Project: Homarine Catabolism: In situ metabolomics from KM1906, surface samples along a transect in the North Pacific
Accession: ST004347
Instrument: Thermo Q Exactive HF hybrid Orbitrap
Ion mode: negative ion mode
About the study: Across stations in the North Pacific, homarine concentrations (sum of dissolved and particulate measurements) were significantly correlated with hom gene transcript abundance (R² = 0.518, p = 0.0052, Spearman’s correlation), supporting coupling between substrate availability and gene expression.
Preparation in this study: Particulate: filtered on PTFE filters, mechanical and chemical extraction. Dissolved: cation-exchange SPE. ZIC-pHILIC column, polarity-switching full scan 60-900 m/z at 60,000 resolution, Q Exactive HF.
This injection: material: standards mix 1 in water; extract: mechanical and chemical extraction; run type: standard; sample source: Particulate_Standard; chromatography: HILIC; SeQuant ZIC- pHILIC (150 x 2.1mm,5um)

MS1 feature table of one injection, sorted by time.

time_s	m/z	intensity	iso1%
749	206.163	7.5e4	-
749	135.035	6.9e4	-
751	235.121	6.8e4	-
752	313.931	8.2e4	-
752	61.036	6.8e4	-
752	215.082	6.6e4	-
752	174.974	6.2e4	-
753	82.040	1.4e5	-
753	227.040	1.1e5	-
753	210.932	4.8e4	-
753	216.076	4.6e4	-
754	91.029	3.2e5	-
754	92.024	2.0e5	-
754	68.013	1.9e5	-
754	65.013	1.5e5	-
754	110.035	1.0e5	-
754	61.027	5.0e4	-
754	141.965	3.6e4	-
755	120.056	2.0e5	-
755	105.045	1.9e5	-
755	122.035	1.7e5	-
755	118.040	1.6e5	-
755	136.051	1.6e5	-
755	130.040	1.5e5	-
755	95.024	1.2e5	-
755	157.051	1.2e5	-
755	192.911	7.7e4	-
755	186.078	7.3e4	-
755	114.934	5.9e4	-
755	222.929	5.7e4	-
755	93.008	5.5e4	-
755	114.019	5.2e4	-
755	151.039	6.3e4	-
755	238.949	6.3e4	-
755	187.097	6.0e4	-
756	146.024	6.8e4	-
759	208.950	8.8e4	-
759	137.940	5.6e4	-
759	168.990	5.5e4	-
760	123.901	7.6e4	-
760	158.016	6.2e4	-
762	212.937	5.6e4	-
763	71.013	2.5e5	-
763	238.949	6.0e4	-
764	138.066	5.8e4	-
765	166.014	8.7e4	-
765	227.037	1.1e5	-
765	190.918	6.8e4	-
766	61.001	2.3e5	-
766	61.036	6.0e4	-
766	146.024	5.2e4	-
766	258.921	4.9e4	-
766	138.914	4.9e4	-
767	215.083	6.9e4	-
767	216.076	4.1e4	-
767	116.006	4.0e4	-
768	222.975	9.0e4	-
768	279.963	8.4e4	-
768	61.027	5.2e4	-
769	205.994	1.0e5	-
769	272.925	6.7e4	-
769	173.977	6.4e4	-
769	102.055	5.5e4	-
770	212.240	1.4e5	-
770	192.911	6.5e4	-
771	171.067	1.4e5	-
771	188.954	6.8e4	-
772	68.013	1.7e5	-
772	65.013	1.7e5	-
772	148.051	1.6e5	-
772	122.035	1.3e5	-
772	81.045	1.1e5	-
772	110.035	8.8e4	-
772	93.008	8.4e4	-
772	96.008	7.0e4	-
774	199.007	8.6e4	-
775	236.988	1.2e5	-
775	222.930	7.0e4	-
775	142.962	6.1e4	-
775	63.961	5.6e4	-
775	94.029	4.9e4	-
775	94.931	6.4e4	-
775	72.992	6.2e4	-
775	95.028	5.5e4	-
775	239.140	4.2e4	-
776	61.017	2.7e5	-
776	135.017	6.1e4	-
776	74.024	4.9e4	-
776	339.904	4.1e4	-
778	65.013	2.0e5	-
778	82.040	1.6e5	-
778	136.051	1.3e5	-
778	122.035	9.1e4	-
778	111.055	8.3e4	-
778	95.024	7.6e4	-
778	215.082	6.0e4	-
778	173.977	5.8e4	-
778	123.996	4.3e4	-
779	96.959	2.5e5	-
779	134.017	1.7e5	-
779	87.008	8.8e4	-
780	260.026	7.7e4	-
780	208.934	6.8e4	-
780	293.176	6.1e4	-
780	172.993	4.2e4	-
781	78.958	1.9e5	-
781	138.066	7.1e4	-
781	123.901	6.9e4	-
781	65.997	6.4e4	-
782	168.990	8.7e4	-
783	188.954	5.0e4	-
783	128.034	4.4e4	-
784	103.003	2.0e5	-
784	272.925	7.9e4	-
784	227.202	5.9e4	-
784	257.948	5.3e4	-
785	190.959	6.0e4	-
786	227.036	1.1e5	-
786	238.949	6.6e4	-
787	211.911	2.8e5	-
787	212.235	1.9e5	-
788	102.988	6.4e4	-
788	114.933	4.8e4	-
789	174.974	7.0e4	-
789	151.039	6.3e4	-
789	93.017	6.1e4	-
789	230.967	5.7e4	-
790	212.018	1.3e5	-
790	199.007	8.0e4	-
790	146.024	6.7e4	-
790	143.071	5.3e4	-
792	227.032	1.1e5	-
792	178.959	7.3e4	-
793	115.075	3.1e5	-
793	141.000	2.7e5	-
793	112.998	8.6e4	-
793	207.953	8.2e4	-
793	93.020	7.3e4	-
793	211.063	6.5e4	-
793	74.024	5.0e4	-
793	128.034	4.5e4	-
794	115.003	2.2e5	-
794	81.045	1.4e5	-
795	131.035	2.9e5	-
795	148.051	2.8e5	-
795	121.051	2.7e5	-
795	130.040	2.7e5	-
795	105.045	2.6e5	-
795	163.062	2.5e5	-
795	171.067	2.4e5	-
795	68.013	2.4e5	-
795	157.051	2.2e5	-
795	136.051	2.2e5	-
795	92.024	2.2e5	-
795	159.067	2.1e5	-
795	123.055	1.8e5	-
795	122.035	1.8e5	-
795	150.066	1.7e5	-
795	147.067	1.6e5	-
795	133.051	1.6e5	-
795	186.078	1.6e5	-
795	110.035	1.4e5	-
795	82.040	1.2e5	-
795	124.051	1.2e5	-
795	175.062	1.2e5	-
795	65.997	1.0e5	-
795	198.078	1.0e5	-
795	95.024	9.6e4	-
795	189.078	8.3e4	-
795	93.008	7.8e4	-
795	138.066	7.6e4	-
795	114.019	7.0e4	-
795	111.055	6.8e4	-
795	177.078	6.8e4	-
796	82.029	1.8e5	-
796	134.035	1.8e5	-
796	136.957	1.4e5	-
796	125.035	6.7e4	-
797	138.019	1.1e5	-
797	311.085	9.4e4	-
797	290.119	7.0e4	-
797	283.630	6.0e4	-
797	310.902	5.0e4	-
797	61.036	6.9e4	-
798	271.105	7.1e4	-
799	227.029	1.1e5	-
799	311.169	7.5e4	-
801	180.958	1.1e5	-
802	219.175	6.9e4	-
803	61.001	1.8e5	-
803	190.918	5.6e4	-
805	212.132	1.2e5	-
805	61.036	6.5e4	-
806	61.001	2.2e5	-
807	157.997	5.5e4	-
807	123.989	4.4e4	-
809	214.934	7.2e4	-
809	193.973	5.5e4	-
809	142.962	5.3e4	-
809	61.027	4.9e4	-
